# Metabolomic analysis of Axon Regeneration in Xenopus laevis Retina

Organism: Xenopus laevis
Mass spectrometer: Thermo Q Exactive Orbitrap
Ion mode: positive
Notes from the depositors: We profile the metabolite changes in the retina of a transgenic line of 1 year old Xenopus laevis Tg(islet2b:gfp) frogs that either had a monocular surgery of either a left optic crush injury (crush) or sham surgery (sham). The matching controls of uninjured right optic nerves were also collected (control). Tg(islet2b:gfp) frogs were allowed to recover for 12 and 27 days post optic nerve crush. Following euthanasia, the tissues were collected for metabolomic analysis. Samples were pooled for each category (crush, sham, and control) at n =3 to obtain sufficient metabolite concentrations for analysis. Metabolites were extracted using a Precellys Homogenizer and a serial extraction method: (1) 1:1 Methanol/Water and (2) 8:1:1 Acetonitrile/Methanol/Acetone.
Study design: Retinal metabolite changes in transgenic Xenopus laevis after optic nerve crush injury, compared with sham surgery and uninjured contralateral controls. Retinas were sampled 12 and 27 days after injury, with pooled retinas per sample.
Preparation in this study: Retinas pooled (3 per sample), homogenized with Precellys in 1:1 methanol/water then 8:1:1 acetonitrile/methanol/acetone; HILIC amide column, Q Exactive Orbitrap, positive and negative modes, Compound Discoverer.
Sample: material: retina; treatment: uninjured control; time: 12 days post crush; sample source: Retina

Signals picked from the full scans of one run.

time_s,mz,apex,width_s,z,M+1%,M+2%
74,449.3475,3.0e5,4,-,-,-
74,746.5609,3.0e5,4,-,-,-
74,516.2944,3.0e5,6,-,-,-
74,240.1800,2.9e5,5,-,-,-
74,447.3822,2.8e5,4,-,-,-
74,634.4511,2.8e5,4,-,-,-
74,473.2636,2.8e5,4,-,-,-
74,239.1484,2.8e5,4,-,-,-
74,524.3153,2.7e5,4,-,-,-
74,305.1675,2.7e5,5,-,-,-
74,590.4249,2.7e5,4,-,-,-
74,233.0782,2.7e5,5,-,-,-
74,645.4965,2.7e5,5,-,-,-
74,270.1905,2.6e5,6,-,-,-
74,732.5451,2.6e5,4,-,-,-
74,679.4379,2.6e5,6,-,-,-
74,460.2537,2.6e5,7,-,-,-
74,452.3937,2.5e5,8,-,-,-
74,416.2841,2.5e5,4,-,-,-
74,114.1108,2.5e5,5,-,-,-
74,557.1784,2.5e5,4,-,-,-
74,589.2707,2.4e5,12,-,-,-
74,628.4983,2.4e5,7,-,-,-
74,328.0759,2.4e5,4,-,-,-
74,762.5552,2.4e5,4,-,-,-
74,206.0763,2.4e5,5,-,-,-
74,790.5872,2.4e5,4,-,-,-
74,434.2660,2.3e5,4,-,-,-
74,460.3104,2.3e5,4,-,-,-
74,479.0947,2.2e5,6,-,-,-
74,806.5826,2.2e5,7,-,-,-
74,510.4356,2.2e5,9,-,-,-
74,659.5817,2.1e5,4,-,-,-
74,652.4105,2.1e5,4,-,-,-
74,776.5716,2.1e5,3,-,-,-
74,518.3098,2.0e5,7,-,-,-
74,582.3678,1.9e5,6,-,-,-
74,339.1519,1.9e5,7,-,-,-
74,277.0772,1.9e5,7,-,-,-
74,748.5397,1.9e5,7,-,-,-
74,422.3829,1.8e5,7,-,-,-
77,79.9903,1.1e6,4,-,-,-
83,83.0609,1.7e6,4,-,-,-
83,88.1125,1.2e6,4,-,-,-
83,79.9903,7.3e5,4,-,-,-
83,87.1003,5.3e5,4,-,-,-
83,95.0608,3.4e5,4,-,-,-
84,300.2010,2.0e6,4,1,13,-
84,432.2796,1.7e6,4,-,-,-
84,146.1174,1.4e6,4,1,7,-
84,256.1749,1.2e6,4,1,10,-
84,430.2426,1.1e6,4,1,21,24
84,198.0974,1.1e6,4,1,4,-
84,476.3055,1.1e6,4,1,24,-
84,532.3831,1.0e6,4,1,30,-
84,305.1564,1.0e6,4,1,12,-
84,576.4093,1.0e6,4,1,31,7
84,483.1644,1.0e6,4,1,28,-
84,429.3718,9.8e5,4,1,25,-
84,277.1135,9.3e5,4,1,22,-
84,360.3616,9.2e5,4,1,35,-
84,610.3704,8.9e5,4,1,30,33
84,526.4303,8.7e5,4,-,-,-
84,300.3254,8.6e5,4,1,23,-
84,233.2008,8.6e5,4,1,21,-
84,620.4354,8.3e5,4,1,34,10
84,566.3442,8.1e5,4,1,33,30
84,498.3989,7.5e5,4,1,30,-
84,261.1304,7.5e5,4,1,14,-
84,512.4147,7.3e5,4,1,29,-
84,654.3964,7.2e5,4,1,38,28
84,556.4408,7.0e5,4,1,34,-
84,520.3316,6.9e5,4,1,24,-
84,570.4563,6.8e5,4,1,35,-
84,482.4041,6.7e5,4,1,29,-
84,542.4250,6.5e5,4,1,33,-
84,318.2915,6.4e5,4,-,-,-
84,167.1540,6.2e5,4,-,-,-
84,349.1825,6.1e5,4,1,15,-
84,528.4095,6.1e5,4,1,28,-
84,468.3885,6.0e5,4,1,18,-
84,484.3833,5.9e5,4,1,18,-
84,113.1075,5.8e5,4,-,-,-
84,217.1043,5.6e5,4,-,-,-
84,586.4512,5.4e5,4,1,33,-
84,698.4226,5.3e5,4,1,41,28
84,393.2851,5.3e5,4,1,20,-
84,522.3182,5.1e5,4,1,31,-
84,196.2056,5.0e5,4,1,18,-
84,346.3097,5.0e5,4,1,26,-
84,488.3568,4.9e5,4,1,32,-
84,664.4615,4.8e5,4,1,50,10
84,393.2086,4.8e5,4,1,18,-
84,454.3728,4.8e5,4,1,26,-
84,614.4825,4.8e5,4,1,38,-
84,460.2682,4.5e5,4,1,26,-
84,324.1504,4.3e5,4,1,19,-
84,299.1206,4.2e5,4,-,-,-
84,123.0553,4.1e5,4,-,-,-
84,282.3150,4.1e5,4,1,20,18
